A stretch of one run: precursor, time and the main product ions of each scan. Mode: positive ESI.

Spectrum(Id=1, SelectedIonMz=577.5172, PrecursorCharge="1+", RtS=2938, masses=[121.127, 125.128, 135.094, 137.134, 149.192, 151.076, 163.182, 165.077, 177.207, 191.177, 221.274, 239.175, 247.200, 265.242, 297.247, 303.298, 321.272, 503.461, 521.476], heights=[29, 25, 75, 62, 66, 65, 47, 58, 24, 33, 72, 500, 218, 1000, 36, 31, 307, 232, 48])

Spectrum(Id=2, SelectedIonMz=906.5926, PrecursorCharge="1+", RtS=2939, masses=[184.010, 236.188, 283.923, 299.922, 304.050, 341.994, 486.051, 522.386, 539.379, 550.484, 584.417, 596.584, 623.807, 627.633, 651.645, 652.488, 695.149, 696.898, 711.414, 721.559, 749.223, 754.576, 762.470, 781.869, 783.486, 798.559, 805.384, 808.646, 819.612, 847.802, 848.456, 886.902, 888.514, 889.223], heights=[1000, 92, 55, 23, 39, 77, 160, 30, 91, 119, 46, 32, 50, 29, 304, 96, 35, 86, 89, 199, 63, 29, 91, 63, 29, 56, 83, 54, 60, 30, 56, 68, 240, 249])

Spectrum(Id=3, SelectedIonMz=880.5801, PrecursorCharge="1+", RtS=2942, masses=[184.099, 367.397, 695.213, 713.631, 793.566, 825.409, 861.606, 862.778], heights=[1000, 33, 86, 206, 185, 58, 53, 98])

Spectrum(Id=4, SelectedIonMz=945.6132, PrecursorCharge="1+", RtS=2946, masses=[319.227, 362.272, 460.414, 627.556, 759.431, 760.439, 777.298, 778.383, 804.504, 858.415, 860.912, 901.439, 902.537, 913.713, 927.651], heights=[28, 23, 24, 44, 73, 1000, 35, 31, 109, 247, 23, 22, 26, 36, 46])

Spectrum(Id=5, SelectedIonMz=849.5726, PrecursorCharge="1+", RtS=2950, masses=[184.097, 284.267, 287.113, 323.267, 333.247, 341.375, 499.433, 506.674, 509.232, 522.578, 528.847, 593.305, 605.028, 626.458, 649.780, 664.534, 682.605, 690.747, 694.751, 751.541, 752.536, 819.778, 822.424, 831.512, 832.490], heights=[814, 328, 206, 221, 496, 251, 115, 154, 144, 55, 126, 277, 198, 169, 169, 541, 115, 106, 207, 612, 236, 76, 468, 1000, 660])

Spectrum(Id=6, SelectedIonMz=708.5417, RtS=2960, masses=[183.986, 184.984, 185.996], heights=[1000, 344, 118])

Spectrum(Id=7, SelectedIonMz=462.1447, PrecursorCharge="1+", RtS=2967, masses=[95.085, 123.080, 140.993, 149.045, 150.042, 184.073, 197.021, 213.937, 254.080, 340.753, 341.017, 342.017, 344.927, 347.277, 359.027, 360.028, 363.815, 430.088, 439.957], heights=[105, 70, 61, 291, 63, 75, 82, 49, 53, 62, 203, 653, 43, 56, 307, 1000, 48, 225, 54])

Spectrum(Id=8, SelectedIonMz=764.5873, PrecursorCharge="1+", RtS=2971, masses=[183.962, 247.266, 266.154, 268.184, 284.240, 341.265, 352.429, 364.368, 382.436, 383.687, 401.307, 420.234, 424.205, 431.191, 498.203, 506.946, 577.547, 578.734, 579.620, 580.444, 581.199, 597.476, 619.555, 622.443, 623.592, 648.809, 666.566, 706.661, 708.650, 728.588, 746.609], heights=[300, 28, 41, 33, 55, 36, 56, 63, 39, 30, 78, 76, 40, 26, 43, 38, 37, 124, 688, 47, 30, 36, 44, 89, 1000, 42, 310, 179, 26, 90, 314])

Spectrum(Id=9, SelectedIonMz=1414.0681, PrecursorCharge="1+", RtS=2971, masses=[706.584, 707.543, 708.542, 720.565, 721.553, 722.534, 889.608, 890.623, 891.593, 1353.947, 1355.025], heights=[810, 1000, 254, 106, 135, 40, 40, 63, 21, 36, 26])

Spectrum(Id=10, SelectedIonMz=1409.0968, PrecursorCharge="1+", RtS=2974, masses=[685.598, 703.613, 704.573, 706.550, 707.360, 717.748, 720.578, 809.690, 889.614, 890.394], heights=[23, 639, 28, 762, 28, 32, 81, 23, 1000, 38])

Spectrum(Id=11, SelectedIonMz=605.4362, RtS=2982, masses=[125.167, 145.111, 154.193, 166.046, 177.152, 192.222, 247.164, 248.231, 264.211, 265.225, 266.217, 267.276, 286.281, 303.289, 304.280, 321.226, 322.253, 324.843, 512.615, 526.526, 530.538, 548.580, 549.588], heights=[36, 22, 31, 26, 39, 33, 199, 114, 30, 1000, 729, 33, 25, 20, 82, 174, 252, 21, 36, 69, 203, 42, 47])

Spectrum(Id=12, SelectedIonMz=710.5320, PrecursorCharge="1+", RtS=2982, masses=[125.000, 184.073, 185.077, 186.078, 187.081, 188.082], heights=[31, 1000, 499, 562, 148, 23])

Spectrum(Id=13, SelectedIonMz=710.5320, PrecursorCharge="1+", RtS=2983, masses=[169.085, 184.005, 184.988, 185.992, 187.097, 188.110, 396.110, 427.326, 429.439, 444.349, 472.460, 483.407, 498.391, 526.586, 530.495, 536.547, 543.459, 612.414, 613.579, 637.080, 648.540, 651.487, 666.312, 692.383], heights=[35, 1000, 782, 822, 260, 76, 55, 29, 49, 28, 34, 23, 72, 55, 22, 31, 25, 86, 35, 30, 52, 24, 34, 98])

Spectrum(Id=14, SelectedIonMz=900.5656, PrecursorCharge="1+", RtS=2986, masses=[298.076, 466.953, 528.093, 531.167, 562.231, 571.247, 633.617, 659.673, 679.471, 708.173, 715.466, 716.705, 760.460, 802.542, 844.628, 864.384, 867.705, 881.467, 882.674], heights=[119, 104, 129, 99, 25, 86, 97, 58, 175, 173, 1000, 93, 175, 112, 223, 141, 142, 84, 413])

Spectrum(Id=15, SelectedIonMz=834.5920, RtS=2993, masses=[183.930, 185.000, 186.115, 208.022, 407.448, 464.185, 505.179, 550.390, 623.794, 625.517, 649.611, 651.616, 697.663, 726.581, 733.821, 736.671, 747.596, 792.778, 816.652, 817.989], heights=[1000, 415, 151, 22, 40, 29, 67, 60, 27, 87, 492, 54, 47, 51, 41, 236, 121, 25, 66, 104])

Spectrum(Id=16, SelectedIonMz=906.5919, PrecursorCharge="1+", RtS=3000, masses=[199.204, 237.134, 280.132, 428.920, 503.142, 627.543, 628.660, 629.633, 645.706, 651.605, 676.598, 687.339, 721.583, 747.271, 808.378, 809.840, 819.744, 834.550, 843.631, 870.498, 871.628, 874.758, 888.672, 889.558], heights=[36, 36, 38, 120, 119, 27, 318, 234, 43, 146, 24, 37, 187, 105, 51, 122, 34, 141, 32, 30, 64, 36, 157, 1000])

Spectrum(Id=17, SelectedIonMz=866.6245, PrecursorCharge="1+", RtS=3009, masses=[184.146, 186.013, 289.923, 518.194, 527.398, 533.292, 575.643, 578.620, 593.113, 609.520, 610.730, 627.605, 629.582, 646.718, 679.640, 681.645, 725.710, 750.471, 765.752, 804.652, 806.550, 807.416, 808.692, 810.339], heights=[218, 103, 116, 96, 46, 364, 93, 88, 82, 329, 146, 213, 161, 113, 115, 1000, 326, 141, 157, 77, 162, 265, 700, 167])

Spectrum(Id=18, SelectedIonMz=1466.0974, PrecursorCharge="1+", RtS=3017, masses=[732.650, 733.577, 734.551, 746.612, 747.600, 748.639, 915.595, 916.627, 1406.021, 1407.126], heights=[870, 1000, 239, 116, 152, 29, 49, 61, 42, 22])

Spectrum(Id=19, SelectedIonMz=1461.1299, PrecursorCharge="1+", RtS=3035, masses=[711.642, 729.586, 730.624, 731.905, 732.581, 743.660, 746.509, 912.546, 913.678, 914.954, 915.629], heights=[25, 681, 94, 83, 738, 23, 91, 37, 57, 99, 1000])

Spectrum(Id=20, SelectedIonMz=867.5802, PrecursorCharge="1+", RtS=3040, masses=[246.180, 443.491, 541.365, 603.340, 685.434, 686.445, 688.145, 701.775, 727.602, 755.446, 809.578, 810.525, 851.358], heights=[77, 31, 51, 48, 1000, 284, 45, 24, 26, 43, 192, 75, 20])

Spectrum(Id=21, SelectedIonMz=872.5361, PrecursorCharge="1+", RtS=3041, masses=[120.966, 124.037, 222.013, 443.253, 487.221, 651.534, 673.515], heights=[211, 78, 1000, 22, 21, 86, 199])

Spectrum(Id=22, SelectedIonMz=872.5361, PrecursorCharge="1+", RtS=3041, masses=[221.903, 588.316, 651.568, 673.486, 674.271, 771.473, 772.382], heights=[786, 23, 153, 753, 30, 1000, 29])

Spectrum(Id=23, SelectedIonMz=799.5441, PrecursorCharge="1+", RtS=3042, masses=[109.981, 112.849, 120.965, 149.933, 154.074, 172.877, 184.017, 184.073, 185.077, 195.002, 196.005, 203.167, 204.025, 218.253, 222.013, 291.130, 341.306, 363.682, 386.753, 405.871, 451.229, 567.013, 588.480, 666.723], heights=[56, 63, 169, 70, 68, 60, 65, 1000, 145, 664, 106, 66, 56, 73, 674, 74, 243, 55, 62, 70, 58, 75, 61, 61])

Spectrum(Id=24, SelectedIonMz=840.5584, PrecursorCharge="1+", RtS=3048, masses=[125.000, 151.171, 184.073, 198.042, 207.052, 213.962, 218.057, 356.066, 397.872, 657.386, 663.979, 688.033], heights=[64, 33, 1000, 35, 216, 34, 73, 35, 36, 210, 42, 42])

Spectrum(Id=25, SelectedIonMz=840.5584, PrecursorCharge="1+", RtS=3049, masses=[184.052, 237.970, 528.273, 648.940, 652.684, 653.543, 654.607, 655.560, 656.366, 657.390, 668.590, 673.303, 699.515, 716.675, 740.534, 742.570, 781.315, 823.085, 824.246], heights=[40, 22, 24, 25, 60, 197, 200, 1000, 37, 174, 212, 28, 283, 28, 27, 76, 130, 77, 27])

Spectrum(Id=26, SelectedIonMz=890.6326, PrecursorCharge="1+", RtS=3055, masses=[288.065, 415.271, 568.462, 600.663, 704.525, 707.491, 708.513, 710.510, 751.299, 791.133, 793.666, 804.497, 831.351, 832.439, 856.266, 873.406], heights=[60, 37, 47, 33, 40, 201, 1000, 31, 56, 42, 104, 35, 208, 807, 50, 84])

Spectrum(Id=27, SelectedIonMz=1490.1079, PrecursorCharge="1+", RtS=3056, masses=[732.581, 733.578, 746.610, 747.646, 758.591, 759.631, 772.615, 773.577, 915.633, 941.646, 1431.123, 1432.146], heights=[936, 261, 121, 37, 1000, 269, 146, 43, 48, 56, 44, 32])

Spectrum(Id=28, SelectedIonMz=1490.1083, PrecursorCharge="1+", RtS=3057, masses=[732.577, 746.547, 758.553, 759.535, 772.669, 915.615, 941.730, 1431.050], heights=[896, 134, 1000, 25, 129, 67, 71, 58])

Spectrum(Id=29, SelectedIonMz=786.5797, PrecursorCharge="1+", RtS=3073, masses=[125.000, 184.073, 185.077, 186.078, 187.081], heights=[32, 1000, 410, 418, 88])

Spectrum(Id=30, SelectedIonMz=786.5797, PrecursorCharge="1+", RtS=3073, masses=[165.922, 183.973, 185.008, 186.024, 187.089, 366.333, 472.331, 480.538, 497.421, 499.414, 688.660], heights=[31, 1000, 596, 653, 151, 33, 28, 73, 23, 38, 70])

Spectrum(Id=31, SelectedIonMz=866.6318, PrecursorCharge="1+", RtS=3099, masses=[184.111, 338.993, 466.072, 585.457, 640.530, 683.341, 754.399, 807.407, 844.402, 866.641], heights=[156, 53, 57, 71, 151, 519, 313, 1000, 239, 191])

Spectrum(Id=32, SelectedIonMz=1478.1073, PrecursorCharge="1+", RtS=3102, masses=[720.629, 734.569, 758.577, 759.279, 772.596, 903.596, 941.582, 1419.084, 1469.337], heights=[864, 185, 1000, 41, 125, 23, 63, 65, 25])

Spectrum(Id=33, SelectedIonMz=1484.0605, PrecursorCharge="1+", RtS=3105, masses=[467.021, 723.644, 736.130, 736.881, 760.693, 839.877, 1454.209], heights=[26, 131, 99, 83, 52, 46, 1000])

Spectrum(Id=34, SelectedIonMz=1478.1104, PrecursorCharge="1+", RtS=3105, masses=[483.363, 575.618, 720.597, 721.705, 722.618, 723.360, 735.723, 758.643, 759.620, 760.687, 772.665, 773.613, 806.966, 844.698, 903.560, 904.824, 924.643, 941.628, 942.873, 1421.254], heights=[32, 23, 251, 518, 272, 27, 160, 364, 1000, 263, 65, 77, 24, 41, 32, 122, 21, 27, 33, 75])

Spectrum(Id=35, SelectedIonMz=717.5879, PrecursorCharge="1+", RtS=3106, masses=[157.878, 184.032, 252.283, 375.213, 376.204, 435.683, 530.804, 621.444, 673.639, 681.145, 699.573], heights=[60, 1000, 75, 264, 166, 66, 151, 137, 161, 33, 465])

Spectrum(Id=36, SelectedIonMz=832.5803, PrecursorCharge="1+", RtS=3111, masses=[183.993, 522.566, 550.520, 647.492, 649.654, 772.480, 773.523, 774.438, 789.434], heights=[1000, 37, 41, 22, 185, 84, 827, 22, 40])

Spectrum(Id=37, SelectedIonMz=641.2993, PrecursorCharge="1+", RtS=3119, masses=[122.923, 145.193, 164.991, 255.173, 281.793, 283.287, 300.846, 355.300, 506.277, 582.041, 592.099], heights=[48, 205, 163, 246, 206, 253, 60, 1000, 46, 74, 61])

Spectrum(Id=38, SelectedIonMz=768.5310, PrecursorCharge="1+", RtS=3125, masses=[199.020, 599.514, 600.432, 606.618, 625.671, 626.568, 627.466, 671.669, 709.605], heights=[24, 1000, 21, 73, 148, 31, 265, 31, 85])

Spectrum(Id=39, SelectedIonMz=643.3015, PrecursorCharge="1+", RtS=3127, masses=[269.185, 513.316, 625.139, 626.105], heights=[59, 112, 89, 1000])

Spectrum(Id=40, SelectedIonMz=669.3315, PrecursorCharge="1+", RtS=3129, masses=[158.928, 201.013, 224.835, 279.329, 292.993, 323.306, 411.322, 413.210, 544.381, 571.829, 636.397, 646.878, 648.141, 650.925, 651.713, 664.084], heights=[128, 171, 150, 228, 121, 513, 435, 454, 362, 1000, 343, 558, 320, 325, 796, 429])

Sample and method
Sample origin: Mus musculus
Instrument: LTQ Orbitrap Velos
Preparation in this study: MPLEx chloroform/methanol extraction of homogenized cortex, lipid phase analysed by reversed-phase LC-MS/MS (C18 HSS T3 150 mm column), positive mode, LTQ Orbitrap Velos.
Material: brain cortex
Method: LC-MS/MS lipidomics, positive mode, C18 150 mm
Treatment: West Nile virus E218A mutant
Strain: C57BL/6J
Time: 2 days
Extract: MPLEx chloroform/methanol, lipid phase
Dataset: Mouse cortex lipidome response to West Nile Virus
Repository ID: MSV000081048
